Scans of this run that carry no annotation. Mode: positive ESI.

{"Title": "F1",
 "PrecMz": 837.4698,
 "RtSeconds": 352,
 "mz": [183.1516, 185.0907, 256.1276, 257.1151, 271.1264, 272.1320, 284.1593, 355.1965, 356.2123, 369.2136, 370.1985, 381.2399, 384.2094, 385.2203, 423.1964, 437.1895, 440.2499, 455.2538, 469.2661, 470.2701, 471.2693, 612.4064],
 "intensity": [670, 1282, 1102, 699, 8354, 1252, 2194, 1926, 1810, 2158, 657, 886, 10000, 1626, 618, 564, 1069, 1234, 4482, 1137, 599, 1079]}

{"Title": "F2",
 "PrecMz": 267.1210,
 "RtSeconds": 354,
 "mz": [175.1386, 177.1595, 181.0963, 186.1422, 192.0923, 195.1413, 201.0598, 205.1021, 206.1100, 208.1314, 209.1496, 213.1287, 215.0847, 219.1736, 219.2051, 228.0847, 232.0770, 233.0958, 234.1106, 247.0779, 247.1494, 265.1387],
 "intensity": [2683, 2307, 1685, 2391, 1830, 5010, 1434, 3325, 4595, 1455, 3347, 1517, 10000, 1642, 1768, 2537, 1455, 5757, 1851, 1580, 1476, 1726]}

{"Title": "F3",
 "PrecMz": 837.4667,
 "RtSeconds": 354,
 "mz": [256.1254, 266.1453, 271.1278, 272.1291, 284.1597, 328.1809, 343.1316, 355.1982, 356.2103, 357.2121, 369.2127, 370.2018, 383.2193, 384.2104, 385.2142, 419.1604, 437.1908, 469.2645, 470.2629, 544.2113, 575.5096, 774.9156],
 "intensity": [828, 671, 7427, 1758, 1104, 581, 565, 815, 1171, 641, 2343, 709, 726, 10000, 1859, 828, 976, 3679, 2054, 514, 709, 509]}

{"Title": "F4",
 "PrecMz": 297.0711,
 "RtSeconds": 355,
 "mz": [169.9698, 183.1196, 191.0970, 197.0826, 197.1259, 197.9665, 200.1545, 207.0271, 214.9933, 215.9754, 216.1808, 216.9979, 217.9808, 221.1301, 237.0529, 240.0224, 251.1817, 252.1707, 253.0955, 266.0318, 268.2572, 295.0268],
 "intensity": [604, 422, 279, 353, 419, 974, 412, 370, 10000, 2786, 262, 381, 429, 335, 520, 335, 374, 496, 283, 304, 485, 346]}

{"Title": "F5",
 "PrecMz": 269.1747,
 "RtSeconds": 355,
 "mz": [178.1304, 181.0710, 192.0567, 193.0988, 195.1104, 195.1367, 199.1488, 204.0931, 205.0976, 209.1506, 213.0732, 215.0837, 216.0868, 219.2085, 223.1106, 233.0957, 234.0930, 235.1413, 236.1229, 248.0772, 255.0677, 267.1782],
 "intensity": [393, 304, 351, 288, 593, 1107, 331, 608, 2896, 1028, 346, 10000, 2964, 178, 294, 3098, 493, 336, 446, 488, 409, 1573]}

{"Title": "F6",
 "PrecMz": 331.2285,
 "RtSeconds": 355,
 "mz": [184.0726, 187.1441, 193.0977, 195.1335, 199.1556, 219.1829, 225.1275, 225.2002, 226.2231, 229.1262, 233.1859, 239.0975, 247.0768, 254.1762, 269.1870, 270.1506, 285.2291, 293.1941, 295.2084, 297.1644, 313.2202, 329.2338],
 "intensity": [1743, 2285, 1564, 3809, 1603, 1523, 2625, 1724, 1643, 1943, 10000, 1603, 1783, 1523, 3386, 1603, 2705, 2084, 2485, 1583, 3428, 1924]}

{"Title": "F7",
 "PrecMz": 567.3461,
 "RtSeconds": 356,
 "mz": [201.0903, 214.1520, 242.1521, 270.1425, 271.1500, 309.1796, 331.1330, 332.1924, 343.1296, 355.2331, 359.2226, 360.2248, 369.2157, 383.2285, 393.1960, 402.2139, 404.7422, 458.7541, 465.1691, 484.1355, 557.3177, 565.1904],
 "intensity": [747, 2043, 1656, 10000, 1561, 674, 1011, 629, 702, 1252, 724, 657, 971, 2363, 792, 848, 1235, 724, 859, 1005, 955, 629]}

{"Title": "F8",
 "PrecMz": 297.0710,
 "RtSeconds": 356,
 "mz": [169.1008, 178.0740, 181.0831, 183.1142, 192.0963, 193.0965, 196.1115, 197.1305, 206.1100, 210.1422, 211.1479, 212.1493, 214.9920, 215.9782, 221.1309, 223.1482, 235.1459, 237.1458, 252.1760, 253.1929, 254.1922, 268.2614],
 "intensity": [667, 560, 641, 947, 521, 581, 581, 2109, 887, 1447, 5454, 693, 4688, 1373, 844, 577, 529, 831, 779, 10000, 912, 3586]}

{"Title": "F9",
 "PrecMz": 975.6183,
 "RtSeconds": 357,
 "mz": [270.1427, 271.1445, 272.1551, 324.2252, 325.2368, 339.1969, 341.2162, 343.1300, 369.2151, 383.2289, 384.2249, 408.2484, 409.2772, 410.2772, 426.2635, 482.2950, 483.2998, 484.2927, 549.3366, 567.3464, 568.3447, 569.3487],
 "intensity": [4553, 779, 258, 744, 292, 225, 381, 1266, 299, 4292, 1171, 258, 953, 366, 301, 10000, 2321, 263, 256, 6631, 1741, 342]}

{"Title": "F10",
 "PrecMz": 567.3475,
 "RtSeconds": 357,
 "mz": [211.1011, 211.1458, 213.0458, 225.0928, 236.1006, 242.1521, 256.1263, 265.0791, 270.1450, 271.1457, 282.1803, 310.1600, 310.2089, 311.2098, 337.2195, 355.1910, 360.2126, 363.2359, 369.1180, 383.2288, 484.2913, 556.8220],
 "intensity": [778, 948, 743, 1039, 856, 1775, 834, 743, 10000, 941, 1421, 778, 1089, 884, 863, 1124, 820, 764, 962, 2051, 771, 785]}

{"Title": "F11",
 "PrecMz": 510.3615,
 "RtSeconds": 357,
 "mz": [183.1164, 183.1465, 184.1528, 211.1427, 212.1409, 245.1116, 256.1267, 272.1460, 284.1940, 285.0959, 285.1784, 292.1614, 295.0579, 324.2266, 333.2782, 400.0818, 409.2795, 439.1887, 441.1819, 484.2007, 492.2269, 501.7587],
 "intensity": [1576, 7568, 1355, 10000, 1989, 1376, 1135, 1085, 1034, 1366, 1104, 1155, 1014, 9561, 994, 1085, 974, 984, 1064, 974, 1305, 984]}

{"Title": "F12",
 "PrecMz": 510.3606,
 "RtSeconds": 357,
 "mz": [183.1431, 211.1428, 212.1441, 216.0853, 221.1008, 223.1223, 226.0947, 231.0716, 258.0851, 279.2107, 307.1582, 324.2298, 325.2291, 327.1491, 329.1700, 337.1765, 353.1122, 358.1516, 371.1143, 409.2884, 494.2065, 507.3316],
 "intensity": [1970, 10000, 1252, 828, 891, 883, 764, 804, 733, 1024, 756, 4587, 1947, 875, 725, 764, 820, 812, 1080, 1268, 717, 945]}

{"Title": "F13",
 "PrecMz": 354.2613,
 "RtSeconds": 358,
 "mz": [173.0977, 186.0819, 193.1130, 201.1252, 205.1013, 211.1442, 216.1530, 219.0850, 227.0808, 227.1814, 229.1052, 255.2108, 256.2128, 271.1371, 272.1491, 273.2186, 274.2243, 281.1870, 302.2137, 303.2293, 305.1878, 350.3193],
 "intensity": [1337, 913, 1515, 991, 891, 1091, 1348, 1326, 847, 802, 1459, 7642, 2361, 858, 902, 10000, 4443, 1002, 1604, 802, 958, 880]}

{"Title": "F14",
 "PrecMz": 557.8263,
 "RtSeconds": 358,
 "mz": [199.1468, 257.1130, 270.1554, 285.0314, 348.1071, 371.1973, 394.2183, 441.1826, 450.7583, 455.2688, 493.2893, 493.7878, 494.7876, 497.2520, 514.8183, 547.8167, 548.3226, 549.3210, 554.8281, 555.2100, 555.2574, 557.8243],
 "intensity": [521, 497, 573, 814, 561, 513, 842, 481, 1639, 505, 2766, 1295, 794, 501, 609, 714, 634, 634, 634, 1307, 758, 10000]}

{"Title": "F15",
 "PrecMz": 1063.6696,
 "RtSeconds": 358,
 "mz": [256.1216, 324.2227, 355.1908, 369.2104, 370.1996, 371.1996, 409.2773, 410.2809, 441.2452, 468.2788, 469.2692, 470.2654, 483.2877, 494.3300, 553.3324, 554.3167, 555.3187, 567.3470, 568.3323, 621.2557, 962.5707, 1063.6641],
 "intensity": [491, 976, 549, 1422, 2832, 778, 2013, 1644, 583, 3486, 5176, 1306, 884, 785, 6440, 10000, 4104, 1013, 1720, 457, 461, 1054]}

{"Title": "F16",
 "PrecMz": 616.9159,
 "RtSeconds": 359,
 "mz": [201.1583, 202.1634, 215.1730, 216.1787, 270.1454, 324.2233, 353.2097, 366.2018, 369.2112, 383.2261, 384.2307, 395.2371, 465.2701, 468.2828, 469.2803, 482.2925, 483.2953, 553.3282, 554.3251, 567.3461, 568.3572, 615.3614],
 "intensity": [6079, 1357, 7310, 1196, 6465, 2256, 1381, 1631, 1935, 9038, 3208, 1298, 2505, 2369, 2798, 10000, 3589, 1453, 1066, 4375, 2417, 1750]}

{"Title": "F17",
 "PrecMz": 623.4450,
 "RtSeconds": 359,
 "mz": [184.1514, 211.1412, 213.0919, 230.0610, 245.1711, 270.1459, 271.2126, 279.1600, 296.1985, 324.2272, 325.2491, 326.1886, 349.1436, 409.2747, 410.2765, 431.1093, 435.1241, 437.1783, 437.3130, 482.2903, 562.2653, 563.2321],
 "intensity": [1137, 3289, 1129, 963, 1163, 1444, 1619, 1032, 1749, 10000, 1444, 1163, 1129, 1041, 1190, 1041, 1287, 1094, 953, 1094, 1707, 1120]}

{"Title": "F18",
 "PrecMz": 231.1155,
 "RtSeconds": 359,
 "mz": [175.1043, 189.0648, 192.0781, 202.0760, 203.0815, 204.0891, 205.1020, 211.0575, 213.0724, 214.0721, 215.0836, 216.0896, 216.1254, 217.0939, 218.0985, 228.0900, 229.0973, 231.1141],
 "intensity": [433, 226, 203, 240, 668, 548, 880, 309, 392, 502, 10000, 6401, 806, 1747, 184, 539, 1410, 1309]}

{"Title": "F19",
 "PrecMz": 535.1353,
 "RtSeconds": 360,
 "mz": [177.0677, 179.0652, 185.0544, 203.0720, 211.1482, 225.0894, 228.1418, 239.0286, 242.1416, 256.1340, 270.1420, 273.1595, 324.2290, 325.2267, 332.1342, 345.1459, 383.2234, 426.3067, 435.1311, 532.3478, 533.2969, 533.3504],
 "intensity": [1150, 2006, 994, 1104, 1251, 1159, 966, 10000, 1306, 1067, 4287, 1039, 1187, 1270, 1049, 1215, 2272, 1436, 1030, 4573, 1012, 1831]}

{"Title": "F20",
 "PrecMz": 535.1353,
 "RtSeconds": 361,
 "mz": [199.1154, 211.1427, 212.0826, 219.0631, 229.1170, 239.0269, 240.0207, 245.1036, 252.1003, 256.1235, 270.1441, 323.2021, 324.2220, 345.2278, 370.1948, 371.2416, 383.2294, 403.2602, 474.3107, 516.3198, 532.3485, 533.3453],
 "intensity": [1292, 2125, 1406, 1094, 1406, 5581, 1459, 1188, 1510, 1052, 3916, 1156, 1896, 1375, 2084, 1052, 1740, 3728, 1208, 1198, 10000, 5342]}

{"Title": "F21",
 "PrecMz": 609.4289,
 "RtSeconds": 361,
 "mz": [183.1474, 197.1310, 211.1432, 256.1268, 270.1416, 310.2072, 324.2256, 325.2228, 337.1036, 338.0982, 353.1690, 369.2132, 370.2073, 402.2234, 409.2758, 426.6742, 468.2723, 493.2855, 527.1708, 581.1674, 596.9968, 599.8306],
 "intensity": [1620, 1042, 4500, 2795, 819, 669, 10000, 1705, 4175, 880, 687, 1211, 711, 880, 1993, 759, 873, 681, 638, 729, 687, 638]}

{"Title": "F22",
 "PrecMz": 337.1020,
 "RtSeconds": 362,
 "mz": [180.1173, 189.1618, 194.1213, 208.9878, 209.1411, 211.1467, 219.0871, 223.1398, 229.1603, 230.0567, 257.2695, 271.2023, 279.1549, 284.1601, 291.1941, 301.2173, 304.1927, 306.0635, 309.0805, 318.0897, 334.1747, 337.1000],
 "intensity": [3608, 2089, 2152, 2247, 2184, 2437, 2089, 5029, 2152, 2216, 2913, 3640, 3101, 2754, 2184, 3735, 2974, 2595, 2595, 3386, 2373, 10000]}

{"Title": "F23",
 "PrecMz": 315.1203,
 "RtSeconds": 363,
 "mz": [177.1281, 179.1419, 180.0919, 199.1338, 200.9800, 205.1163, 212.2098, 229.1680, 234.9951, 235.9920, 236.0767, 243.0777, 253.0800, 253.1924, 253.2553, 268.2609, 269.2631, 270.2732, 271.2044, 312.2744, 313.2710, 313.3205],
 "intensity": [257, 217, 301, 330, 194, 243, 333, 214, 315, 330, 200, 226, 246, 246, 205, 10000, 1536, 755, 194, 252, 309, 344]}

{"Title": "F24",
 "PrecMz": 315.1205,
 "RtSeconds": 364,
 "mz": [183.0796, 184.0399, 211.2074, 215.0507, 219.0497, 225.1273, 229.0966, 231.1792, 234.9991, 235.2147, 237.1252, 243.1750, 254.2084, 268.2609, 269.2646, 270.2710, 271.2029, 274.0960, 284.1599, 285.1357, 313.2734, 313.3255],
 "intensity": [416, 294, 844, 329, 275, 285, 240, 249, 444, 419, 339, 358, 240, 10000, 2544, 652, 396, 265, 285, 259, 1074, 448]}

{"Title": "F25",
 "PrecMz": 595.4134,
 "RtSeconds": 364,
 "mz": [197.1265, 198.1341, 201.1559, 211.1436, 227.1362, 256.1266, 270.1432, 271.1242, 310.2090, 311.2132, 324.2249, 337.1068, 337.2704, 338.2737, 340.2215, 367.2668, 395.2657, 437.2483, 479.2722, 584.8417, 593.3403, 593.8429],
 "intensity": [5698, 490, 997, 1606, 692, 1050, 997, 1008, 10000, 2015, 934, 769, 3657, 712, 760, 792, 2372, 490, 475, 558, 1236, 1108]}

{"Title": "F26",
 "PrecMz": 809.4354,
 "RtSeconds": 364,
 "mz": [256.1273, 257.1119, 258.1132, 270.1414, 271.1334, 284.1596, 314.1696, 328.1826, 355.1955, 356.1780, 357.1790, 358.1833, 369.2103, 370.1919, 381.1263, 440.2415, 441.2305, 442.2383, 443.2369, 455.2448, 470.0988, 534.9781],
 "intensity": [648, 6465, 1005, 611, 720, 1422, 526, 1366, 1390, 10000, 2292, 636, 2136, 2656, 820, 758, 3606, 1243, 770, 2114, 770, 567]}

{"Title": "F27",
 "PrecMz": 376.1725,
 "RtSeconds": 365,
 "mz": [181.1201, 208.1218, 213.1338, 221.1380, 229.0957, 233.1895, 234.1583, 236.1302, 243.1053, 244.0866, 244.1107, 245.0899, 249.1568, 258.1336, 272.1371, 314.1021, 314.2037, 342.1511, 357.1206, 358.1552, 360.1718, 361.1734],
 "intensity": [2340, 2561, 2462, 2314, 3422, 3004, 2387, 2437, 3867, 2634, 5960, 7117, 2437, 3791, 2611, 2561, 2364, 4803, 2314, 3817, 10000, 2855]}

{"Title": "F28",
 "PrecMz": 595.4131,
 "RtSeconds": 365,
 "mz": [197.1263, 198.1360, 201.1602, 211.1411, 215.1777, 241.1162, 256.1265, 270.1421, 310.2090, 311.2172, 324.2227, 337.1021, 337.2699, 338.2757, 340.2236, 341.2213, 395.2624, 425.2664, 484.2749, 498.2882, 593.3470, 593.8427],
 "intensity": [5952, 895, 760, 1176, 903, 712, 1190, 826, 10000, 1407, 1860, 992, 2751, 698, 1013, 706, 2306, 806, 1006, 864, 1445, 809]}

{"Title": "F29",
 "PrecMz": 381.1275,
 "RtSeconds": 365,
 "mz": [187.1101, 193.1076, 195.1124, 202.0777, 207.0841, 215.0955, 217.0983, 218.1061, 229.1051, 231.1212, 233.2320, 239.0990, 248.1168, 281.1874, 282.1934, 351.1809, 361.1707, 373.7216, 374.2225, 379.1884, 379.2220, 381.1272],
 "intensity": [134, 227, 201, 157, 122, 110, 329, 197, 283, 180, 145, 133, 163, 3645, 580, 189, 178, 218, 125, 119, 161, 10000]}

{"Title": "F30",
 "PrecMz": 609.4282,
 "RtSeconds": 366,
 "mz": [183.1483, 184.1569, 197.1275, 201.1570, 211.1422, 215.1753, 256.1232, 270.1395, 296.1988, 310.2122, 311.2137, 323.2377, 324.2247, 325.2297, 337.0993, 383.2263, 391.2689, 395.2597, 409.2780, 410.2826, 607.3575, 607.8608],
 "intensity": [1643, 193, 194, 878, 4409, 275, 163, 198, 355, 1109, 201, 711, 10000, 1548, 652, 274, 181, 253, 1724, 397, 372, 184]}

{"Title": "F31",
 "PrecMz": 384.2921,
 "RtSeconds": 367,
 "mz": [181.0705, 193.0986, 194.1026, 200.0692, 211.1368, 213.0852, 216.1783, 230.0385, 230.1010, 247.1307, 256.1722, 266.1577, 279.1221, 281.1848, 282.1918, 283.1936, 310.6814, 319.1418, 366.1926, 373.0350, 374.2241, 382.1305],
 "intensity": [1470, 2742, 1803, 1395, 1357, 3123, 1309, 1371, 1345, 2185, 1383, 1666, 2124, 1506, 10000, 2124, 3025, 1395, 1543, 1407, 1605, 3284]}

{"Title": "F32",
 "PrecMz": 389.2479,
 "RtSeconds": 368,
 "mz": [179.1417, 211.1052, 215.1216, 216.0948, 246.0983, 259.0926, 260.1944, 264.1693, 265.1595, 266.1583, 275.1416, 290.2186, 292.0931, 307.1577, 316.1172, 343.2050, 344.2114, 345.2038, 371.1505, 374.1492, 387.1901, 389.2462],
 "intensity": [132, 166, 424, 166, 160, 244, 164, 133, 1328, 292, 171, 133, 145, 169, 244, 397, 187, 204, 176, 170, 174, 10000]}

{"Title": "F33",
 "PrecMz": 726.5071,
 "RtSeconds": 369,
 "mz": [201.1572, 241.1536, 256.1313, 257.1068, 270.1417, 271.1348, 324.2268, 326.2378, 327.2474, 340.2572, 353.2125, 354.2375, 355.2408, 368.2526, 369.2076, 370.2025, 383.2255, 439.2878, 440.2900, 454.2620, 494.2682, 496.3075],
 "intensity": [1008, 1621, 1854, 1733, 4734, 1566, 1571, 4954, 1046, 1138, 1445, 10000, 1500, 1559, 3245, 3821, 2688, 8687, 3054, 1133, 1216, 6206]}

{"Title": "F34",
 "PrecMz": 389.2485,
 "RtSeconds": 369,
 "mz": [187.0759, 197.0916, 213.0824, 215.1198, 223.1091, 244.1100, 251.1746, 265.1611, 266.1581, 288.1456, 291.1646, 315.1323, 316.1799, 323.2167, 325.0815, 341.2303, 343.2062, 344.2022, 355.0988, 371.1405, 374.1577, 389.2471],
 "intensity": [305, 293, 335, 350, 401, 362, 299, 1792, 521, 359, 317, 485, 380, 440, 428, 278, 1553, 565, 398, 700, 365, 10000]}

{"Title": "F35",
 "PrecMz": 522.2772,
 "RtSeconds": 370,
 "mz": [173.0233, 183.1510, 192.1830, 207.1388, 211.1464, 245.2270, 246.2222, 256.1282, 263.2401, 264.2424, 295.2332, 297.1794, 319.2611, 324.2236, 337.2698, 338.2724, 339.2740, 348.7451, 350.2644, 351.2697, 423.3230, 504.2845],
 "intensity": [367, 373, 217, 270, 767, 598, 222, 327, 343, 270, 222, 207, 244, 209, 10000, 2382, 336, 242, 1459, 490, 220, 206]}

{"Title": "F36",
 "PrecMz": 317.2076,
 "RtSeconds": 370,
 "mz": [176.0633, 185.1316, 197.1288, 198.1324, 199.1444, 209.1219, 211.1454, 215.1400, 216.1386, 217.1540, 218.1101, 234.2143, 243.2010, 253.1919, 254.1947, 261.1532, 271.1997, 272.2057, 275.2322, 299.1946, 315.2845, 317.2054],
 "intensity": [2090, 2522, 5854, 2864, 2361, 2576, 3262, 5171, 1982, 2756, 2703, 1910, 2054, 10000, 2415, 1820, 3821, 2505, 6250, 3188, 2847, 9136]}

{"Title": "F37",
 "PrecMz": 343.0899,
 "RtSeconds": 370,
 "mz": [174.1369, 178.1176, 198.0553, 200.0353, 202.0392, 203.1824, 215.9918, 229.0390, 233.0718, 234.0040, 236.1559, 243.0041, 243.9988, 246.1348, 258.9437, 261.0132, 261.0691, 261.2299, 262.0175, 263.0093, 263.1506, 291.0898],
 "intensity": [153, 160, 145, 449, 197, 150, 240, 313, 176, 333, 165, 504, 356, 178, 158, 10000, 273, 220, 1562, 1174, 162, 160]}

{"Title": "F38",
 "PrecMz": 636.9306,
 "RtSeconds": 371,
 "mz": [183.1449, 201.1590, 211.1437, 256.1275, 324.2242, 325.2255, 337.2650, 341.2125, 355.1976, 357.1387, 369.2104, 370.2101, 409.2755, 410.2754, 426.2653, 454.2606, 468.2759, 469.2804, 539.3112, 553.3292, 554.3297, 555.3364],
 "intensity": [815, 4543, 1479, 5762, 5928, 1083, 1592, 1357, 1956, 1274, 8037, 3328, 3728, 1544, 2457, 1476, 10000, 4341, 1920, 6982, 2393, 953]}

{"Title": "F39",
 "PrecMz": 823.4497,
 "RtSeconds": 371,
 "mz": [256.1258, 257.1114, 266.1461, 268.1613, 270.1411, 271.1259, 272.1306, 284.1571, 314.1673, 328.1851, 342.2007, 343.2016, 355.1998, 369.2087, 370.1934, 371.1953, 372.1961, 384.2111, 455.2447, 456.2499, 468.2782, 469.2595],
 "intensity": [418, 2607, 635, 343, 873, 5146, 401, 1703, 545, 428, 1652, 406, 405, 2649, 10000, 2092, 549, 1115, 4373, 1327, 324, 676]}

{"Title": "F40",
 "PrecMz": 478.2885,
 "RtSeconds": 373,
 "mz": [167.9923, 176.0522, 184.0477, 187.1442, 212.0578, 227.0620, 235.1386, 252.1884, 263.2301, 264.2367, 294.1462, 306.2760, 336.2286, 337.2697, 338.2726, 343.1899, 361.1091, 364.1644, 368.2490, 394.9689, 423.1611, 449.3218],
 "intensity": [481, 612, 502, 806, 486, 617, 674, 549, 963, 910, 497, 1083, 476, 10000, 2202, 486, 596, 570, 555, 649, 591, 513]}

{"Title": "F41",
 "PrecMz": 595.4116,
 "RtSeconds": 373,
 "mz": [197.1263, 198.1316, 201.1577, 211.1423, 255.1694, 270.1416, 310.2091, 311.2125, 324.2242, 380.2068, 395.2614, 396.2665, 436.7426, 437.2491, 450.2505, 459.2847, 479.2726, 479.7666, 584.3334, 584.8305, 593.3442, 593.8440],
 "intensity": [5151, 745, 847, 719, 563, 1169, 10000, 3560, 1147, 591, 2405, 919, 1345, 695, 867, 485, 1169, 767, 1614, 638, 4617, 3877]}

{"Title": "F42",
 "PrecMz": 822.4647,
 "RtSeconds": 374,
 "mz": [228.1311, 256.1288, 257.1112, 258.1162, 266.1457, 270.1419, 271.1470, 272.1467, 284.1577, 313.1851, 341.2154, 342.2046, 355.1890, 369.2095, 370.2004, 371.2033, 385.2238, 436.2547, 454.2624, 455.2526, 456.2522, 469.2609],
 "intensity": [346, 227, 1609, 324, 259, 7808, 997, 222, 775, 696, 518, 470, 239, 10000, 3760, 510, 161, 143, 4893, 1755, 439, 127]}

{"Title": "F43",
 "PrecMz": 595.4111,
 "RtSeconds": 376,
 "mz": [169.1357, 183.1486, 197.1266, 198.1295, 199.1366, 201.1587, 211.1423, 212.1420, 270.1386, 309.2263, 310.2090, 311.2112, 312.2178, 324.2246, 367.2646, 395.2620, 396.2635, 450.2492, 479.2664, 584.3309, 593.3386, 593.8493],
 "intensity": [201, 188, 3552, 780, 161, 1265, 477, 154, 175, 302, 10000, 1943, 215, 283, 513, 2472, 444, 162, 121, 155, 384, 470]}

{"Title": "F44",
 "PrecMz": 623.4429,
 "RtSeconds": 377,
 "mz": [183.1469, 211.1426, 211.1787, 212.1452, 215.1734, 216.1739, 256.1263, 270.1425, 296.1958, 323.2038, 323.2438, 324.2254, 325.2266, 326.2294, 369.2081, 381.2568, 381.2786, 383.2248, 409.2774, 410.2772, 411.2827, 482.2981],
 "intensity": [1858, 5649, 160, 365, 1449, 264, 176, 258, 573, 163, 633, 10000, 2235, 317, 164, 345, 417, 179, 2534, 659, 259, 256]}

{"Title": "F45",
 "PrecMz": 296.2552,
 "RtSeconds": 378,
 "mz": [184.0877, 189.1646, 201.1408, 205.0898, 213.1260, 217.0995, 226.2144, 246.1205, 251.1348, 253.1113, 253.1592, 253.1889, 253.2339, 265.0537, 266.2454, 268.0636, 268.1129, 276.0357, 280.0795, 281.2291, 294.2066, 296.2517],
 "intensity": [892, 1821, 717, 765, 795, 911, 3547, 727, 765, 717, 814, 795, 1153, 785, 2703, 872, 727, 872, 998, 775, 1027, 10000]}

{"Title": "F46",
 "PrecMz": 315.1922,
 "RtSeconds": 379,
 "mz": [171.0783, 172.0817, 173.0910, 185.0947, 185.1302, 187.1100, 188.1129, 197.1298, 199.1106, 200.1136, 201.1202, 209.1300, 213.1259, 214.1264, 226.1320, 227.1397, 227.1740, 228.1434, 251.1750, 253.1882, 269.1869, 315.1919],
 "intensity": [632, 160, 267, 179, 167, 10000, 1752, 264, 1819, 321, 195, 978, 2051, 208, 303, 1141, 201, 275, 249, 160, 817, 1549]}

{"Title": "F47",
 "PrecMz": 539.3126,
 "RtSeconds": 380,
 "mz": [183.1133, 183.1388, 200.1375, 201.1370, 228.1307, 229.1358, 242.1094, 256.1263, 257.1304, 270.1445, 309.1940, 310.1697, 327.1996, 328.2029, 337.1992, 337.2705, 338.1757, 355.1941, 356.1953, 389.7363, 483.2447, 502.3227],
 "intensity": [226, 115, 352, 132, 528, 157, 152, 10000, 1321, 211, 137, 206, 622, 221, 140, 227, 180, 2998, 366, 152, 839, 116]}

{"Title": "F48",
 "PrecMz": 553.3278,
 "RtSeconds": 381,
 "mz": [197.1249, 224.1382, 242.1493, 256.1267, 257.1297, 270.1451, 315.1801, 317.1861, 323.2020, 324.2043, 341.2132, 352.1840, 369.2080, 370.2112, 380.7298, 381.2374, 389.7346, 390.2411, 390.7308, 394.7422, 428.2179, 547.8115],
 "intensity": [603, 638, 411, 10000, 1196, 595, 379, 563, 401, 374, 956, 309, 3022, 867, 822, 687, 956, 1193, 366, 426, 388, 401]}

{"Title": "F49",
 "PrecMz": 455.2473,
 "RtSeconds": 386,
 "mz": [191.1423, 197.1268, 198.0777, 199.0741, 200.1374, 203.1425, 215.1362, 229.1127, 241.1211, 242.1239, 243.1283, 257.1120, 258.1109, 270.1434, 270.1929, 295.1630, 297.1809, 298.1830, 349.0055, 353.2430, 354.2469, 355.2508],
 "intensity": [596, 204, 206, 181, 147, 889, 303, 252, 428, 208, 234, 4321, 591, 630, 155, 176, 1025, 320, 156, 10000, 5591, 623]}

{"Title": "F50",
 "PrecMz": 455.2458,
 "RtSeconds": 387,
 "mz": [175.1223, 191.1382, 197.1226, 203.1439, 204.1427, 207.0262, 215.1363, 256.1245, 257.1102, 258.1204, 270.1345, 282.2878, 297.1798, 299.1915, 313.2765, 314.2731, 353.2442, 354.2464, 355.2500, 384.2219, 397.1103, 409.3045],
 "intensity": [184, 620, 385, 550, 167, 154, 161, 224, 4446, 224, 330, 408, 958, 177, 963, 347, 10000, 2546, 673, 166, 170, 229]}

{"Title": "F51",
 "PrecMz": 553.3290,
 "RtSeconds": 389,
 "mz": [200.1338, 210.1222, 211.1145, 228.1328, 242.1468, 256.1264, 257.1089, 258.1213, 270.1413, 271.1417, 327.1978, 341.2073, 351.2025, 369.2076, 370.2083, 395.7369, 396.2444, 398.1850, 438.3190, 449.1899, 551.4194, 553.3259],
 "intensity": [389, 378, 346, 815, 589, 1420, 1189, 427, 10000, 1531, 351, 432, 310, 2391, 474, 243, 378, 258, 249, 276, 303, 276]}

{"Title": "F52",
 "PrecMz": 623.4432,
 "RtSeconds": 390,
 "mz": [183.1476, 184.1517, 211.1418, 212.1449, 215.1729, 296.1945, 296.2299, 323.2408, 324.2253, 325.2277, 326.2324, 381.2820, 409.2768, 410.2811, 411.2777, 421.2737],
 "intensity": [1715, 142, 4797, 509, 1179, 199, 139, 399, 10000, 1742, 293, 155, 2144, 480, 107, 112]}

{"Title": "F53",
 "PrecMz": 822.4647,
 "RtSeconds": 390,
 "mz": [242.1471, 256.1269, 257.1119, 258.1125, 266.1475, 270.1393, 271.1271, 284.1572, 309.1889, 327.1980, 341.2136, 342.1995, 369.2097, 370.1969, 371.2001, 384.2170, 454.2621, 455.2501, 456.2553],
 "intensity": [165, 6689, 2192, 240, 181, 247, 189, 773, 111, 358, 881, 607, 10000, 4111, 772, 123, 4460, 1603, 513]}

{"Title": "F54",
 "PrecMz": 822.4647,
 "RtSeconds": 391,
 "mz": [256.1265, 257.1125, 258.1156, 266.1485, 270.1432, 271.1271, 284.1589, 285.1626, 327.2000, 341.2160, 342.2002, 343.2040, 369.2090, 370.1958, 371.1978, 372.1969, 383.2271, 384.2072, 454.2613, 455.2489, 456.2523, 469.2575],
 "intensity": [5708, 3435, 421, 240, 583, 617, 851, 222, 338, 747, 839, 289, 10000, 6274, 1010, 143, 156, 228, 4399, 2771, 746, 146]}

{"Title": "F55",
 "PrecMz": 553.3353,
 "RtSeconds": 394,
 "mz": [214.1550, 228.1367, 242.1484, 256.1294, 257.1328, 258.1361, 271.1297, 323.2069, 324.1912, 341.2188, 352.1888, 369.2133, 370.2158],
 "intensity": [282, 286, 402, 10000, 1195, 131, 323, 229, 143, 596, 101, 1992, 396]}

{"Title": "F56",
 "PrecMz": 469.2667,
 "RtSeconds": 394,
 "mz": [197.1347, 203.1439, 213.9825, 214.1535, 215.1418, 219.0633, 236.1546, 243.1356, 258.7362, 270.1439, 271.1304, 272.1306, 284.1193, 290.1378, 313.2760, 347.1510, 367.2592, 368.2649, 384.2425, 423.3720, 454.3488, 467.3662],
 "intensity": [677, 319, 335, 408, 1835, 345, 322, 431, 349, 617, 10000, 1151, 312, 345, 381, 398, 405, 451, 405, 435, 564, 309]}

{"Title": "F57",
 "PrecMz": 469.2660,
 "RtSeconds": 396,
 "mz": [175.0737, 197.1296, 201.1618, 211.1093, 211.1380, 212.0916, 214.1541, 215.1388, 215.1837, 219.1068, 236.1499, 238.1470, 256.1273, 270.1447, 271.1296, 272.1368, 302.1852, 324.2401, 336.2303, 351.0847, 362.1698, 437.3111],
 "intensity": [341, 1427, 665, 352, 327, 369, 847, 2352, 316, 359, 457, 338, 946, 2367, 10000, 2440, 331, 366, 323, 345, 331, 334]}

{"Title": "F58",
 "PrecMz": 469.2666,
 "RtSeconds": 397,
 "mz": [179.0786, 183.1503, 191.1458, 198.1251, 214.1530, 215.1395, 222.1071, 239.1676, 242.1488, 243.1325, 254.1076, 265.1596, 270.1454, 271.1292, 272.1302, 276.0549, 316.1894, 335.1501, 343.2047, 352.2302, 383.2307, 404.7522],
 "intensity": [682, 675, 896, 961, 2551, 883, 649, 682, 760, 623, 1000, 2214, 10000, 9189, 695, 623, 837, 695, 766, 617, 688, 701]}

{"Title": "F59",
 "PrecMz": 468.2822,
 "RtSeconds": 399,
 "mz": [185.0983, 195.1149, 197.0975, 198.1293, 199.0760, 214.1518, 224.1444, 225.1207, 230.0089, 238.0784, 238.2531, 248.1384, 249.1069, 255.2106, 270.1445, 271.1338, 310.1941, 343.1956, 360.3246, 387.2405, 465.2456, 466.2489],
 "intensity": [603, 545, 635, 803, 535, 1332, 519, 561, 514, 467, 446, 519, 556, 535, 6787, 1389, 556, 1201, 582, 566, 10000, 3503]}

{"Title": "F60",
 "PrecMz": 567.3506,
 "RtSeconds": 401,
 "mz": [197.1290, 211.1407, 214.1558, 224.1384, 242.1495, 243.1575, 256.1274, 257.1330, 270.1449, 271.1483, 272.1560, 296.1974, 323.2108, 324.1988, 341.2182, 355.2330, 366.2011, 383.2273, 384.2332, 464.2827, 466.2918, 482.2923],
 "intensity": [374, 123, 740, 198, 813, 142, 369, 112, 10000, 1449, 163, 322, 203, 118, 371, 188, 120, 1676, 437, 163, 137, 125]}

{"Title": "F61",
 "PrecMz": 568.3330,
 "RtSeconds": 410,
 "mz": [185.0930, 197.1337, 211.1456, 215.1376, 243.1350, 244.1358, 256.1284, 257.1299, 270.1436, 271.1290, 272.1316, 273.1342, 296.1979, 342.2032, 355.1992, 356.2180, 357.2145, 383.2281, 384.2105, 385.2161, 466.2911, 483.2806],
 "intensity": [158, 152, 182, 779, 807, 215, 501, 148, 907, 10000, 1740, 179, 859, 196, 254, 561, 142, 202, 1991, 407, 122, 149]}

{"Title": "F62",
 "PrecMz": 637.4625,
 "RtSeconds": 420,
 "mz": [183.1501, 197.1641, 211.1437, 212.1470, 215.1757, 225.1610, 226.1630, 229.1900, 311.2467, 323.2465, 324.2262, 325.2283, 338.2434, 339.2488, 355.2232, 409.2782, 411.2892, 423.2971, 424.3041, 435.2897, 459.3030, 579.3469],
 "intensity": [1010, 1012, 3977, 409, 515, 2651, 522, 1183, 608, 474, 10000, 1724, 4392, 1190, 394, 2111, 423, 661, 433, 337, 442, 565]}

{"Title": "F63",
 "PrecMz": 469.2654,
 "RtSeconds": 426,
 "mz": [167.9861, 175.1159, 180.0646, 195.0737, 197.1306, 206.1481, 214.1528, 231.0850, 270.1404, 271.1275, 283.1031, 286.1440, 301.2342, 328.6510, 370.8804, 385.2084, 390.1880, 403.1288, 407.2697, 424.1314, 450.1375, 467.2707],
 "intensity": [1450, 1387, 1323, 1183, 2900, 1183, 2507, 1387, 2468, 10000, 1234, 1399, 1553, 1743, 1769, 1158, 1450, 1361, 1234, 1335, 1464, 1183]}

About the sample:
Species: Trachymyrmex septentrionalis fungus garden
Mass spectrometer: maXis
Extract: dichloromethane/methanol
Method: C18 reversed phase, ESI, maXis Q-TOF
Material: fungus garden
Project: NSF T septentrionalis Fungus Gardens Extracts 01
